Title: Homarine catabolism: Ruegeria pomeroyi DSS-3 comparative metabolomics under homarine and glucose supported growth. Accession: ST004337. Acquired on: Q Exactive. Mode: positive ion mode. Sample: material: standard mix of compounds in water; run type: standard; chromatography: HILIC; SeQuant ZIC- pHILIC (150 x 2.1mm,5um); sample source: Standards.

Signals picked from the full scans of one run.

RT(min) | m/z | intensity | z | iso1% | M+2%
6.74 | 117.0661 | 4.2e5 | - | - | -
6.74 | 75.0560 | 4.1e5 | - | - | -
6.74 | 140.0818 | 3.2e5 | - | - | -
6.74 | 97.0765 | 3.2e5 | - | - | -
6.74 | 110.0716 | 3.0e5 | - | - | -
6.74 | 103.0870 | 2.4e5 | - | - | -
6.74 | 128.0819 | 2.4e5 | - | - | -
6.74 | 87.0558 | 2.1e5 | - | - | -
6.74 | 114.0665 | 2.1e5 | - | - | -
6.74 | 91.0507 | 2.1e5 | - | - | -
6.74 | 137.0820 | 2.0e5 | - | - | -
6.74 | 99.0557 | 2.0e5 | - | - | -
6.74 | 196.1081 | 2.0e5 | - | - | -
6.74 | 113.0712 | 1.8e5 | - | - | -
6.74 | 124.0871 | 1.8e5 | - | - | -
6.74 | 115.0868 | 1.8e5 | - | - | -
6.74 | 169.1083 | 1.7e5 | - | - | -
6.74 | 154.0975 | 1.6e5 | - | - | -
6.77 | 330.0597 | 6.3e6 | - | - | -
6.77 | 240.1091 | 7.7e5 | 1 | 11 | -
6.78 | 452.1388 | 2.9e5 | 1 | 22 | -
6.83 | 106.0866 | 2.0e5 | - | - | -
6.88 | 268.1404 | 4.8e5 | 1 | 17 | -
6.95 | 541.1478 | 2.7e5 | 1 | 23 | -
7.01 | 190.1074 | 9.1e5 | - | - | -
7.01 | 397.1816 | 3.9e5 | - | - | -
7.01 | 186.0761 | 2.4e5 | - | - | -
7.03 | 294.1182 | 3.7e6 | 1 | 13 | -
7.03 | 276.1078 | 3.5e6 | - | - | -
7.03 | 124.0394 | 3.7e5 | - | - | -
7.04 | 425.2128 | 2.8e5 | 1 | 22 | -
7.04 | 339.1762 | 2.7e5 | 1 | 16 | -
7.06 | 104.0710 | 2.8e6 | 1 | 5 | -
7.09 | 609.2115 | 4.2e5 | - | - | -
7.09 | 170.9698 | 2.5e5 | - | - | -
7.12 | 132.1020 | 8.5e6 | 1 | 7 | -
7.12 | 277.1111 | 4.1e5 | 1 | 17 | -
7.14 | 86.0970 | 1.9e6 | - | - | -
7.17 | 332.0741 | 3.4e5 | - | - | -
7.20 | 316.1003 | 2.7e6 | 1 | 13 | -
7.21 | 352.1714 | 2.4e5 | 1 | 21 | -
7.27 | 141.1135 | 2.6e5 | - | - | -
7.27 | 96.0449 | 1.9e5 | - | - | -
7.29 | 76.0763 | 2.9e7 | 1 | 0 | -
7.29 | 427.1436 | 2.2e5 | - | - | -
7.30 | 77.0797 | 1.0e6 | 1 | 7 | -
7.30 | 151.1441 | 6.0e5 | 1 | 9 | -
7.32 | 98.0717 | 3.5e6 | - | - | -
7.32 | 101.0714 | 3.1e6 | - | - | -
7.32 | 73.0767 | 3.1e6 | - | - | -
7.32 | 150.0775 | 1.3e6 | - | - | -
7.32 | 97.0765 | 1.1e6 | - | - | -
7.32 | 140.0819 | 1.0e6 | - | - | -
7.32 | 126.0663 | 9.3e5 | - | - | -
7.32 | 110.0716 | 8.3e5 | - | - | -
7.32 | 102.0666 | 7.6e5 | - | - | -
7.32 | 117.0661 | 6.2e5 | - | - | -
7.32 | 124.0871 | 5.1e5 | - | - | -
7.32 | 122.0715 | 4.7e5 | - | - | -
7.32 | 75.0560 | 4.5e5 | - | - | -
7.32 | 85.0766 | 4.0e5 | - | - | -
7.32 | 151.0976 | 3.9e5 | - | - | -
7.32 | 268.1040 | 3.8e5 | - | - | -
7.32 | 87.0559 | 3.7e5 | - | - | -
7.32 | 113.0713 | 3.7e5 | - | - | -
7.32 | 114.0664 | 3.4e5 | - | - | -
7.32 | 103.0870 | 3.0e5 | - | - | -
7.32 | 99.0558 | 2.9e5 | - | - | -
7.32 | 125.0824 | 2.7e5 | - | - | -
7.32 | 138.0662 | 2.4e5 | - | - | -
7.32 | 127.0867 | 2.3e5 | - | - | -
7.32 | 125.0711 | 2.0e5 | - | - | -
7.32 | 111.0920 | 1.8e5 | - | - | -
7.32 | 196.1081 | 1.8e5 | - | - | -
7.32 | 87.0922 | 1.7e5 | - | - | -
7.35 | 244.1115 | 3.2e5 | 1 | 25 | -
7.40 | 113.0479 | 1.2e6 | - | - | -
7.40 | 170.1037 | 2.9e5 | - | - | -
7.40 | 150.0065 | 1.9e5 | - | - | -
7.40 | 156.0144 | 1.7e5 | - | - | -
7.41 | 245.0758 | 4.4e5 | - | - | -
7.43 | 112.0508 | 1.0e8 | 1 | 5 | -
7.43 | 223.0938 | 1.6e7 | 1 | 8 | -
7.43 | 134.0326 | 1.2e6 | - | - | -
7.43 | 95.0245 | 6.6e5 | - | - | -
7.43 | 338.0821 | 2.1e5 | - | - | -
7.44 | 405.1616 | 3.8e5 | 1 | 19 | -
7.44 | 94.0405 | 3.7e5 | - | - | -
7.44 | 224.0908 | 3.4e5 | - | - | -
7.44 | 175.0591 | 1.8e5 | - | - | -
7.47 | 98.0718 | 2.0e6 | - | - | -
7.47 | 110.0717 | 1.2e6 | - | - | -
7.47 | 122.0715 | 1.0e6 | - | - | -
7.47 | 126.0664 | 9.4e5 | - | - | -
7.47 | 112.0872 | 9.0e5 | - | - | -
7.47 | 140.0819 | 8.6e5 | - | - | -
7.47 | 97.0765 | 8.2e5 | - | - | -
7.47 | 124.0871 | 6.2e5 | - | - | -
7.47 | 137.0459 | 5.6e5 | - | - | -
7.47 | 153.0771 | 4.5e5 | - | - | -
7.47 | 136.0619 | 3.9e5 | - | - | -
7.47 | 151.0976 | 3.9e5 | - | - | -
7.47 | 150.0775 | 3.6e5 | - | - | -
7.47 | 125.0824 | 3.6e5 | - | - | -
7.47 | 95.0609 | 3.6e5 | - | - | -
7.47 | 138.0663 | 2.9e5 | - | - | -
7.47 | 99.0558 | 2.6e5 | - | - | -
7.47 | 108.0559 | 2.6e5 | - | - | -
7.47 | 111.0557 | 2.4e5 | - | - | -
7.47 | 85.0767 | 2.4e5 | - | - | -
7.47 | 135.0666 | 1.7e5 | - | - | -
7.50 | 92.0374 | 9.8e5 | - | - | -
7.61 | 415.2076 | 1.9e5 | 1 | 28 | -
7.67 | 103.0546 | 7.8e5 | - | - | -
7.70 | 204.1232 | 2.0e5 | - | - | -
7.72 | 64.0165 | 1.8e5 | - | - | -
7.75 | 128.9536 | 2.5e5 | - | - | -
7.76 | 177.1428 | 1.7e5 | - | - | -
7.79 | 118.0865 | 1.8e8 | 1 | 6 | -
7.81 | 176.1394 | 2.2e6 | - | - | -
7.81 | 119.0835 | 6.6e5 | - | - | -
7.86 | 104.0710 | 2.6e6 | - | - | -
7.86 | 117.7536 | 1.6e5 | - | - | -
7.87 | 103.0547 | 1.3e6 | - | - | -
7.92 | 105.0703 | 3.2e7 | 1 | 9 | -
7.92 | 152.0567 | 2.2e7 | 1 | 6 | -
7.92 | 122.0966 | 2.1e7 | 1 | 9 | -
7.92 | 268.1040 | 7.4e6 | 1 | 12 | 1
7.92 | 290.0859 | 4.4e6 | 1 | 11 | -
7.92 | 118.0655 | 2.8e6 | 1 | 9 | -
7.92 | 306.0599 | 1.3e6 | - | - | -
7.92 | 146.0965 | 1.2e6 | - | - | -
7.92 | 557.1831 | 5.8e5 | 1 | 25 | -
7.92 | 326.1571 | 4.9e5 | - | - | -
7.92 | 153.0539 | 4.6e5 | - | - | -
7.92 | 331.1125 | 4.6e5 | 1 | 14 | -
7.92 | 135.0303 | 3.8e5 | - | - | -
7.92 | 163.1230 | 3.4e5 | - | - | -
7.93 | 171.1128 | 1.6e6 | - | - | -
7.93 | 144.0808 | 4.3e5 | - | - | -
7.93 | 535.2009 | 2.7e5 | 1 | 23 | -
7.95 | 389.1931 | 3.6e5 | 1 | 30 | -
8.01 | 98.0718 | 4.5e5 | - | - | -
8.01 | 73.0767 | 3.7e5 | - | - | -
8.02 | 60.0582 | 1.9e5 | - | - | -
8.06 | 231.0976 | 1.7e5 | - | - | -
8.13 | 113.0461 | 1.8e5 | - | - | -
8.23 | 250.0510 | 2.0e5 | - | - | -
8.23 | 184.0015 | 1.8e5 | - | - | -
8.26 | 98.0717 | 1.0e6 | - | - | -
8.26 | 110.0716 | 7.1e5 | - | - | -
8.26 | 97.0765 | 6.4e5 | - | - | -
8.26 | 112.0872 | 5.7e5 | - | - | -
8.26 | 122.0715 | 5.1e5 | - | - | -
8.26 | 126.0663 | 4.6e5 | - | - | -
8.26 | 140.0818 | 4.4e5 | - | - | -
8.26 | 124.0871 | 3.8e5 | - | - | -
8.26 | 136.0870 | 2.6e5 | - | - | -
8.26 | 156.0768 | 2.4e5 | - | - | -
8.26 | 125.0823 | 2.2e5 | - | - | -
8.26 | 150.0775 | 2.1e5 | - | - | -
8.26 | 151.0976 | 2.0e5 | - | - | -
8.26 | 114.0665 | 2.0e5 | - | - | -
8.26 | 152.0819 | 1.7e5 | - | - | -
8.26 | 99.0558 | 1.7e5 | - | - | -
8.26 | 125.0711 | 1.7e5 | - | - | -
8.26 | 113.0712 | 1.6e5 | - | - | -
8.26 | 111.0556 | 1.6e5 | - | - | -
8.29 | 162.0195 | 6.7e5 | - | - | -
8.29 | 373.1071 | 2.2e5 | 1 | 12 | -
8.37 | 140.0376 | 7.5e6 | 1 | 3 | 5
8.37 | 62.0608 | 3.3e5 | - | - | -
8.37 | 279.0678 | 1.9e5 | - | - | -
8.40 | 370.0559 | 1.3e6 | 1 | 13 | -
8.40 | 455.1819 | 2.0e5 | 1 | 23 | -
8.43 | 383.1231 | 1.7e5 | - | - | -
8.46 | 60.0581 | 1.7e5 | - | - | -
8.51 | 465.1853 | 2.2e5 | 1 | 27 | -
8.52 | 244.0927 | 1.4e7 | 1 | 10 | 1
8.52 | 204.0867 | 2.7e6 | 1 | 9 | -
8.52 | 222.0972 | 1.6e6 | 1 | 8 | 2
8.52 | 113.0479 | 2.7e5 | - | - | -
8.52 | 372.0513 | 1.9e5 | - | - | -
8.54 | 112.0508 | 2.5e7 | 1 | 4 | -
8.54 | 487.1787 | 1.4e7 | 1 | 20 | 4
8.54 | 138.0550 | 1.8e6 | 1 | 8 | -
8.54 | 186.0761 | 1.1e6 | 1 | 10 | -
8.54 | 144.0655 | 3.5e5 | - | - | -
8.54 | 96.0449 | 2.7e5 | - | - | -
8.54 | 168.0655 | 2.1e5 | - | - | -
8.54 | 465.1668 | 2.0e5 | - | - | -
8.55 | 302.1457 | 6.5e5 | 1 | 13 | -
8.55 | 60.0648 | 4.9e5 | - | - | -
8.58 | 509.1606 | 6.6e5 | 1 | 20 | -
8.58 | 282.0486 | 5.2e5 | 1 | 10 | -
8.58 | 172.1161 | 1.7e5 | - | - | -
8.58 | 94.0456 | 1.6e5 | - | - | -
8.60 | 266.0747 | 2.6e6 | 1 | 11 | -
8.63 | 60.0582 | 2.0e5 | - | - | -
8.66 | 395.1420 | 2.1e6 | 1 | 15 | -
8.66 | 120.0810 | 3.2e5 | - | - | -
8.66 | 61.0404 | 3.1e5 | - | - | -
8.67 | 295.1288 | 8.8e6 | 1 | 16 | 2
8.67 | 417.1241 | 4.6e5 | 1 | 17 | -
8.69 | 317.1108 | 6.9e5 | - | - | -
8.72 | 190.0126 | 1.0e6 | 1 | 7 | -
8.72 | 395.1284 | 3.4e5 | - | - | -
8.74 | 175.0420 | 2.6e5 | - | - | -
8.75 | 215.0652 | 3.4e5 | - | - | -
8.77 | 325.0880 | 8.0e5 | 1 | 11 | -
8.77 | 255.1200 | 4.2e5 | 1 | 11 | -
8.77 | 135.0302 | 2.3e5 | - | - | -
8.77 | 197.1146 | 2.0e5 | - | - | -
8.78 | 152.0567 | 2.4e7 | 1 | 6 | -
8.78 | 174.0387 | 5.1e6 | - | - | -
8.78 | 153.0539 | 4.4e5 | 1 | 7 | -
8.78 | 303.1060 | 2.6e5 | 1 | 10 | -
9.09 | 122.0814 | 8.3e5 | 1 | 5 | -
9.11 | 154.1339 | 4.4e5 | - | - | -
9.13 | 199.9965 | 1.8e5 | - | - | -
9.14 | 198.1238 | 2.3e6 | 1 | 9 | -
9.16 | 94.0456 | 1.9e5 | - | - | -
9.17 | 105.0702 | 4.5e5 | - | - | -
9.17 | 118.0654 | 3.7e5 | - | - | -
9.19 | 156.0325 | 5.3e6 | 1 | 3 | 5
9.19 | 138.0220 | 8.0e5 | 1 | 4 | -
9.19 | 178.0145 | 5.8e5 | - | - | -
9.19 | 311.0576 | 2.0e5 | - | - | -
9.24 | 94.0456 | 1.8e5 | - | - | -
9.25 | 786.1646 | 1.2e6 | - | - | -
9.28 | 457.1120 | 1.8e6 | 1 | 19 | -
9.30 | 787.1675 | 4.5e5 | 1 | 27 | -
9.31 | 104.0710 | 4.4e6 | 1 | 4 | 1
9.33 | 212.0951 | 5.2e6 | 1 | 7 | -
9.33 | 86.0606 | 3.7e5 | - | - | -
9.33 | 194.0847 | 3.4e5 | - | - | -
9.36 | 74.0971 | 1.1e6 | - | - | -
9.41 | 152.0567 | 5.6e6 | - | - | -
9.41 | 234.0771 | 7.5e5 | 1 | 7 | 6
9.41 | 250.0510 | 1.9e5 | - | - | -
9.44 | 284.0989 | 7.7e6 | 1 | 11 | 1
9.44 | 589.1729 | 1.7e5 | 1 | 31 | -
9.46 | 347.1074 | 3.3e5 | - | - | -
9.46 | 153.0600 | 2.7e5 | - | - | -
9.46 | 342.1521 | 1.9e5 | 1 | 22 | -
9.47 | 306.0808 | 3.0e6 | 1 | 11 | 2
9.49 | 322.0548 | 9.5e5 | - | - | -
9.53 | 60.0582 | 2.0e5 | - | - | -
9.62 | 60.0649 | 5.5e5 | - | - | -
9.64 | 181.0084 | 1.7e5 | - | - | -
9.73 | 105.0703 | 2.8e5 | - | - | -
9.76 | 60.0452 | 1.0e6 | - | - | -
9.78 | 128.9537 | 2.0e5 | - | - | -
9.79 | 201.1347 | 3.7e5 | - | - | -
9.79 | 260.0533 | 2.8e5 | - | - | -
9.81 | 132.1020 | 1.3e8 | 1 | 0 | -
9.81 | 144.0655 | 1.9e6 | - | - | -
9.81 | 142.6377 | 2.0e5 | - | - | -
9.81 | 143.5272 | 2.0e5 | - | - | -
9.82 | 143.0815 | 1.9e8 | 1 | 7 | -
9.82 | 133.1053 | 8.8e6 | 1 | 3 | -
9.82 | 97.0765 | 2.2e6 | 1 | 7 | -
9.82 | 144.0787 | 1.4e6 | 1 | 7 | -
9.87 | 97.9918 | 2.6e5 | - | - | -
9.88 | 220.1289 | 1.9e5 | - | - | -
9.90 | 144.0656 | 3.3e6 | 1 | 8 | -
9.91 | 162.0761 | 3.7e7 | 1 | 7 | 1
9.91 | 98.0605 | 3.2e6 | 1 | 5 | -
9.91 | 447.1587 | 2.8e6 | 1 | 18 | 4
9.91 | 116.0709 | 1.3e6 | - | - | -
9.91 | 658.2465 | 3.9e5 | 1 | 27 | -
9.91 | 228.1958 | 2.5e5 | - | - | -
9.91 | 668.2483 | 1.7e5 | - | - | -
9.93 | 425.1765 | 2.2e6 | 1 | 20 | -
9.95 | 463.1327 | 3.9e5 | - | - | -
9.95 | 63.0270 | 1.8e5 | - | - | -
9.99 | 92.0374 | 7.8e5 | - | - | -
10.01 | 368.0367 | 3.3e5 | - | - | -
10.02 | 60.0582 | 2.7e5 | - | - | -
10.04 | 346.0547 | 4.8e6 | 1 | 12 | 2
10.05 | 263.1115 | 2.5e5 | - | - | -
10.07 | 135.0475 | 1.0e8 | 1 | 6 | 5
10.08 | 136.0470 | 8.1e5 | - | - | -
10.10 | 241.1295 | 1.4e7 | - | - | -
10.10 | 63.0271 | 3.7e5 | - | - | -
10.10 | 701.2587 | 1.7e5 | - | - | -
10.10 | 452.2173 | 1.6e5 | - | - | -
10.13 | 242.1265 | 1.7e5 | - | - | -
10.15 | 148.0039 | 3.2e5 | - | - | -
10.15 | 300.1652 | 3.1e5 | - | - | -
10.16 | 242.1328 | 1.4e6 | 1 | 7 | -
10.16 | 255.1074 | 6.1e5 | 1 | 10 | -
10.16 | 167.0486 | 5.5e5 | - | - | -
10.16 | 488.1774 | 5.4e5 | 1 | 22 | -
10.16 | 223.0635 | 3.2e5 | 1 | 13 | -
10.16 | 143.0485 | 1.8e5 | - | - | -
10.18 | 126.0221 | 6.5e6 | 1 | 2 | 5
10.18 | 230.0444 | 2.0e5 | - | - | -
10.18 | 121.0687 | 1.9e5 | - | - | -
10.19 | 277.0893 | 1.7e7 | 1 | 10 | 2
10.19 | 272.1340 | 2.3e6 | 1 | 11 | 2
10.19 | 293.0632 | 1.8e6 | 1 | 9 | 7
10.19 | 93.0552 | 2.6e5 | - | - | -
10.19 | 531.1898 | 2.2e5 | 1 | 20 | -
10.22 | 62.0608 | 7.8e5 | - | - | -
10.25 | 118.0654 | 4.6e5 | - | - | -
10.25 | 169.9859 | 1.7e5 | - | - | -
10.27 | 193.0530 | 3.2e5 | 1 | 11 | -
10.27 | 61.0404 | 2.6e5 | - | - | -
10.43 | 151.0424 | 5.1e7 | 1 | 6 | 5
10.43 | 79.0219 | 2.9e6 | 1 | 3 | 6
10.43 | 152.0419 | 4.2e5 | - | - | -
10.45 | 91.0589 | 2.8e5 | - | - | -
10.48 | 102.1282 | 1.8e5 | - | - | -
10.50 | 90.0555 | 8.1e6 | - | - | -
10.51 | 118.0654 | 4.2e5 | - | - | -
10.53 | 205.0684 | 7.2e6 | 1 | 7 | 1
10.53 | 246.0824 | 1.7e5 | 1 | 14 | 14
10.59 | 135.0475 | 4.3e6 | 1 | 5 | 4
10.59 | 143.0815 | 1.7e6 | - | - | -
10.59 | 132.1020 | 1.3e6 | - | - | -
10.59 | 101.0714 | 1.1e6 | - | - | -
10.59 | 73.0767 | 7.6e5 | - | - | -
10.59 | 98.0717 | 5.4e5 | - | - | -
10.59 | 87.0922 | 5.1e5 | - | - | -
10.59 | 162.0761 | 4.3e5 | - | - | -
10.59 | 75.0560 | 4.1e5 | - | - | -
10.59 | 102.0666 | 4.0e5 | - | - | -
10.59 | 126.0221 | 3.6e5 | - | - | -
10.59 | 117.0661 | 3.1e5 | - | - | -
10.59 | 89.0715 | 2.8e5 | - | - | -
10.59 | 89.0351 | 2.6e5 | - | - | -
10.59 | 103.0870 | 2.5e5 | - | - | -
10.59 | 69.0454 | 2.4e5 | - | - | -
10.59 | 87.0559 | 2.3e5 | - | - | -
10.59 | 112.0872 | 2.1e5 | - | - | -
10.59 | 97.0765 | 2.1e5 | - | - | -
10.59 | 112.0509 | 2.0e5 | - | - | -
10.59 | 91.0507 | 1.9e5 | - | - | -
10.59 | 99.0557 | 1.8e5 | - | - | -
10.59 | 114.0665 | 1.8e5 | - | - | -
10.59 | 85.0766 | 1.7e5 | - | - | -
10.59 | 126.0663 | 1.6e5 | - | - | -
10.59 | 113.0712 | 1.6e5 | - | - | -
10.59 | 115.0869 | 1.6e5 | - | - | -
10.72 | 128.9537 | 1.6e5 | - | - | -
10.93 | 60.0582 | 1.6e5 | - | - | -
10.98 | 178.0145 | 5.0e5 | - | - | -
10.98 | 199.9965 | 1.6e5 | - | - | -
10.99 | 156.0325 | 4.0e6 | 1 | 3 | 5
11.09 | 60.0582 | 1.7e5 | 1 | 11 | -
11.15 | 144.9822 | 1.3e6 | - | - | -
11.15 | 146.9804 | 5.9e5 | - | - | -
11.15 | 151.0424 | 5.9e5 | - | - | -
11.15 | 143.0816 | 5.7e5 | - | - | -
11.15 | 132.1021 | 5.0e5 | - | - | -
11.15 | 118.0654 | 3.9e5 | - | - | -
11.15 | 98.0718 | 3.6e5 | - | - | -
11.15 | 97.0765 | 3.1e5 | - | - | -
11.15 | 112.0873 | 2.1e5 | - | - | -
11.15 | 87.0923 | 1.8e5 | - | - | -
11.15 | 136.0619 | 1.8e5 | - | - | -
11.15 | 140.0819 | 1.6e5 | - | - | -
11.18 | 74.0607 | 4.2e5 | 1 | 5 | -
11.28 | 348.0704 | 1.7e6 | 1 | 12 | 3
11.30 | 120.0657 | 5.0e6 | 1 | 5 | -
11.30 | 252.0777 | 1.7e6 | 1 | 9 | 4
11.30 | 74.0607 | 5.0e5 | - | - | -
11.30 | 127.0326 | 2.2e5 | - | - | -
11.31 | 230.0958 | 1.1e7 | 1 | 10 | 5
11.31 | 664.1167 | 2.3e6 | 1 | 27 | 6
11.31 | 268.0517 | 9.0e5 | 1 | 10 | 9
11.31 | 60.0582 | 2.4e5 | - | - | -
11.31 | 245.1068 | 1.9e5 | - | - | -
11.31 | 229.0880 | 1.8e5 | 2 | 14 | -
11.31 | 235.1288 | 1.8e5 | 1 | 18 | -
11.33 | 459.1844 | 2.9e5 | 1 | 20 | 12
11.33 | 481.1666 | 2.5e5 | 1 | 30 | -
11.33 | 228.0268 | 1.7e5 | - | - | -
11.34 | 190.0710 | 4.7e6 | 1 | 8 | 1
11.34 | 130.0500 | 2.5e6 | 1 | 6 | -
11.34 | 212.0530 | 1.7e6 | 1 | 8 | 1
11.34 | 186.1060 | 1.0e6 | 1 | 9 | -
11.34 | 172.0604 | 5.7e5 | 1 | 8 | -
11.34 | 84.0450 | 5.7e5 | 1 | 6 | -
11.34 | 171.0764 | 2.6e5 | - | - | -
11.34 | 332.5618 | 2.0e5 | 2 | 21 | -
11.34 | 102.0554 | 1.9e5 | - | - | -
11.36 | 148.0604 | 6.3e6 | 1 | 6 | -
11.37 | 159.0764 | 7.2e6 | 1 | 7 | 1
11.37 | 88.0399 | 5.6e5 | - | - | -
11.39 | 92.0375 | 5.8e5 | - | - | -
11.39 | 123.0555 | 4.4e5 | - | - | -
11.45 | 154.0169 | 4.7e5 | 1 | 4 | -
11.59 | 60.0582 | 2.1e5 | - | - | -
11.70 | 227.1138 | 5.4e6 | 1 | 10 | 1
11.70 | 249.0958 | 3.7e5 | 1 | 11 | -
11.70 | 110.0716 | 2.5e5 | 1 | 6 | -
11.70 | 60.0581 | 2.1e5 | - | - | -
11.73 | 101.0714 | 8.2e5 | - | - | -
